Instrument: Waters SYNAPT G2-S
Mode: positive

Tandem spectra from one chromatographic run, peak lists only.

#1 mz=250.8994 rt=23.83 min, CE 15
149.9058 100
167.9165 91
151.9219 65
150.9120 61
236.0292 52
118.9231 51
127.1263 51
227.9411 49
189.9323 47
149.9269 45
128.8723 43
181.0086 43
168.9190 42
130.8935 41
152.0641 41
160.8841 40
216.9443 40
134.8385 38

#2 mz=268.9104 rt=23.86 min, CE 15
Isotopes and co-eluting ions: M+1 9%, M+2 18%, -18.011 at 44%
192.8692 100
178.8778 66
144.9186 62
171.8610 54
212.8700 46
218.8835 44
195.0177 43
140.9613 42
200.8652 39
169.0089 38
196.8669 38
155.8607 36
156.8949 34
206.8220 32
198.8736 31
198.0883 30
230.8777 29
228.9137 27

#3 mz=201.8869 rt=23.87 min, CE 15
149.9058 100
144.8669 93
185.9268 82
140.9145 69
187.0701 60
141.9859 57
108.9571 49
135.0798 49
146.9030 46
168.9301 44
105.0706 42
162.8783 42
149.9014 35
138.9564 33

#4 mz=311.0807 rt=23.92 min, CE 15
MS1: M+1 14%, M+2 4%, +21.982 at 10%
209.8757 100
227.8824 45
211.8722 42
210.8771 41
210.8713 31
250.8924 26
229.8904 24
224.0661 18
252.9053 15
255.8736 15
252.8948 14
237.9042 14
275.3303 14
187.8288 13
210.9403 13
233.8344 13
202.8746 13
229.8763 12

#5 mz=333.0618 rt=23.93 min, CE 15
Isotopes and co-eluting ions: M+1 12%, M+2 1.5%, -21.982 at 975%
179.1298 100
240.8732 75
180.8521 66
253.8435 64
234.8331 55
196.9514 54
204.8372 50
222.0352 50
220.8419 48
258.8241 48
279.3071 44
297.3284 43
212.8402 41
259.7271 40
274.8591 40
191.8475 38
133.0755 36
178.9104 36

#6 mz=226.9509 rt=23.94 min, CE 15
132.9051 100
150.0036 52
128.8959 51
111.9554 43
148.9058 39
172.9217 39
207.1562 38
208.2577 38
133.9036 36
215.9090 36
179.9878 34
149.9058 32
152.9064 30
169.9137 28
140.0630 25
183.0649 25
136.9062 22
191.8268 20

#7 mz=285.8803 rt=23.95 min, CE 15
209.8749 100
209.8703 83
227.8821 65
250.8990 32
192.8751 27
210.8720 26
245.8929 21
266.7824 15
268.9086 15
128.8731 15
207.8826 14
228.8796 14
132.9066 14
212.8664 14
252.9006 12
162.9090 11
188.9275 11
229.8732 11

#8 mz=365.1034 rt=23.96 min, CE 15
203.0552 100
172.8654 89
276.8003 86
289.2501 80
278.8046 70
240.8758 67
289.8424 59
258.0446 56
266.0785 53
254.8516 52
249.8554 50
262.8492 50
349.8170 50
260.7461 48
295.8026 48
204.8367 47
272.8589 47
259.8127 45

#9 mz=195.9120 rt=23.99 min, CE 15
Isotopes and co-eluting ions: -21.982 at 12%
138.9649 100
154.0677 62
133.9404 53
134.9069 42
150.9152 42
151.9635 42
156.9658 42
138.9601 38
122.9473 38
122.9185 36
135.0700 33
120.9565 31

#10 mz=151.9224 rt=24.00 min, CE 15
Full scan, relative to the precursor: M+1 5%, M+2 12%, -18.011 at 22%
132.0915 100
118.9199 86
113.9638 52

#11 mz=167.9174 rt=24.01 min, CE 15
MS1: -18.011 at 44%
132.9027 100
116.9304 56
122.0687 56

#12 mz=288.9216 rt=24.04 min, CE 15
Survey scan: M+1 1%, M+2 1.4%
210.8775 100
132.9047 99
128.8736 72
144.8654 70
145.8770 65
209.8729 64
215.1297 57
254.8694 57
203.0520 53
213.8713 52
129.8809 49
151.8963 48
192.8717 48
128.9112 47
211.8726 43
188.8376 42
211.8371 41
211.8781 39

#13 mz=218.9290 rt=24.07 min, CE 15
135.0464 100
144.0797 71
151.1264 54
123.0433 44
146.0640 42
133.9140 31

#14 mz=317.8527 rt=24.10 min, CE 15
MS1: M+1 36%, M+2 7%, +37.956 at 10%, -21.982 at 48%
182.8491 100
215.8267 98
228.8026 85
190.8785 78
216.8349 76
196.8741 74
255.8123 72
250.8377 70
280.9067 70
190.8709 68
236.8637 67
149.0298 65
284.8755 63
255.8521 61
189.8721 59
251.8474 52
274.8169 52
192.8257 48

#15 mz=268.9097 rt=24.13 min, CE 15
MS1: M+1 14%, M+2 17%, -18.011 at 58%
210.8811 100
118.1155 35
192.8716 33
140.8740 30
253.9438 27
187.8565 25
182.8698 25
215.8866 25
254.8813 25
235.8554 23
189.8728 22
214.8281 22
224.8778 20
227.8722 20
138.9129 18
219.7573 16
136.8788 15
131.9646 14

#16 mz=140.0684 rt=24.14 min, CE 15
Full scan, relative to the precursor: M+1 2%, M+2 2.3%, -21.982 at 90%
111.8612 100
131.5074 100

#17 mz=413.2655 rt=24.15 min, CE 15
413.2705 100
309.7969 95
260.7954 82
246.8209 81
249.7980 74
313.2611 69
260.7618 66
289.7901 66
370.0680 64
311.8326 62
259.7560 61
161.9137 59
217.8724 57
277.8397 55
254.8589 52
267.8396 52
371.1450 52
131.0434 50

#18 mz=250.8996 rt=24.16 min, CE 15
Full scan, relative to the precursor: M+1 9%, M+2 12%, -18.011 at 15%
132.9062 100
172.8643 83
149.9075 59
168.9236 55
127.8767 53
147.8875 43
186.9113 41
191.8770 41
249.1519 41
169.9343 39
203.1265 33
126.9726 29
182.9140 29
173.8532 26
187.8209 26
202.8713 26
208.9744 26
150.9159 23

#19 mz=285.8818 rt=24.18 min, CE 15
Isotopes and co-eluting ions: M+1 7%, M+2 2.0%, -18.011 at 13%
209.8734 100
228.8862 22
210.8741 20
227.8843 19
229.8758 13
269.8924 12
116.9342 12
250.9000 10
192.8715 10
174.9250 9
193.8749 9
184.8826 8
271.7807 8
229.8674 8
103.1307 8
240.8810 8
211.9020 8
210.8683 8

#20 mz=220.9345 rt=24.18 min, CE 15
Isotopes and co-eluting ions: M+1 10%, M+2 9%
132.9066 100
133.9091 53
133.9136 53
150.9158 49
190.0890 33
114.9469 29
148.9131 28
151.9226 28
132.9017 28
145.9126 26
153.9145 26
157.8877 26
164.1425 22
111.8936 21
112.8954 19
131.9166 19
137.0551 19
116.9722 18

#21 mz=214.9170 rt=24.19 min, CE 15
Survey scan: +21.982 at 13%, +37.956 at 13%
132.9026 100
201.0485 68
165.9600 64
111.8953 60
140.9151 60
128.9233 36
133.0199 32
124.8928 27
124.9197 25
124.9148 24
135.9014 20
136.9061 18
150.8991 18
138.8897 15
173.8297 15

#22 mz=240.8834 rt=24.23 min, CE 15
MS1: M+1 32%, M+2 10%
116.0615 100
179.0351 89
179.1589 89
206.8972 89
136.9020 81
195.0720 77
134.9051 74
196.8434 74
199.1053 67
138.8752 56

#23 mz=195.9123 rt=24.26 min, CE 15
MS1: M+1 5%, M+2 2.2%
162.9619 100
120.9540 83
191.2207 72
135.1636 70
140.9928 63
138.9632 57
153.0697 56
141.0708 41
104.9588 39
132.9057 39
134.9223 37
185.9285 28

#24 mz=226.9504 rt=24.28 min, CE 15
149.9069 100
132.9061 59
132.9016 39
150.9059 38
150.9172 38
185.9816 36
167.9186 32
211.1185 30
156.8940 30
164.9896 29
190.8491 24
167.9118 20
144.9126 20
197.0735 17
171.8628 16
186.9376 16
133.9025 15
194.9071 15

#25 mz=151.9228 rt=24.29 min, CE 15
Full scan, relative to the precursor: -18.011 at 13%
107.7531 100

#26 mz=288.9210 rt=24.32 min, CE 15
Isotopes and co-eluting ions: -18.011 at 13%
209.8740 100
231.8750 76
128.8744 69
229.8722 58
230.8766 58
168.0563 55
165.2154 52
210.8759 49
219.2006 48
211.8813 46
158.0845 45
204.9359 44
230.8913 40
148.0605 39
178.9020 39
211.8654 36
218.8522 35
225.1689 34

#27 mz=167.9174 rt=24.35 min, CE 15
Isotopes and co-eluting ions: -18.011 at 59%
138.9673 100
154.0339 96

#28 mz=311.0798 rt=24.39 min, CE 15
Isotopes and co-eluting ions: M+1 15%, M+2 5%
209.8724 100
251.8981 28
210.8745 26
227.8864 21
207.8776 21
140.9584 17
250.8994 16
227.8789 16
191.8559 16
251.9114 15
228.8862 15
193.8754 13
211.8659 13
192.8347 12
204.8345 12
136.9735 11
246.8974 11
192.8622 10

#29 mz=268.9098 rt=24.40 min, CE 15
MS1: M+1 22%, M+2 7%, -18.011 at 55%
171.8577 100
210.8813 91
212.8804 80
160.9156 69
209.8749 60
206.9195 58
198.8738 56
198.9310 55
174.8971 51
210.1719 51
212.8676 44
118.9280 42
145.9140 42
189.8691 42
243.7901 42
192.8743 34
233.8650 34
235.7812 34

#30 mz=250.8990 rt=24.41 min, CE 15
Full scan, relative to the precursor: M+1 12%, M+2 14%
151.9223 100
132.9059 97
222.1210 66
149.9056 63
103.9824 56
152.8658 56
167.9175 55
168.9161 52
150.9173 50
152.9212 49
167.0887 48
203.8906 48
115.0559 45
141.8681 42
167.8651 42
216.1595 41
202.9120 38
182.8932 35
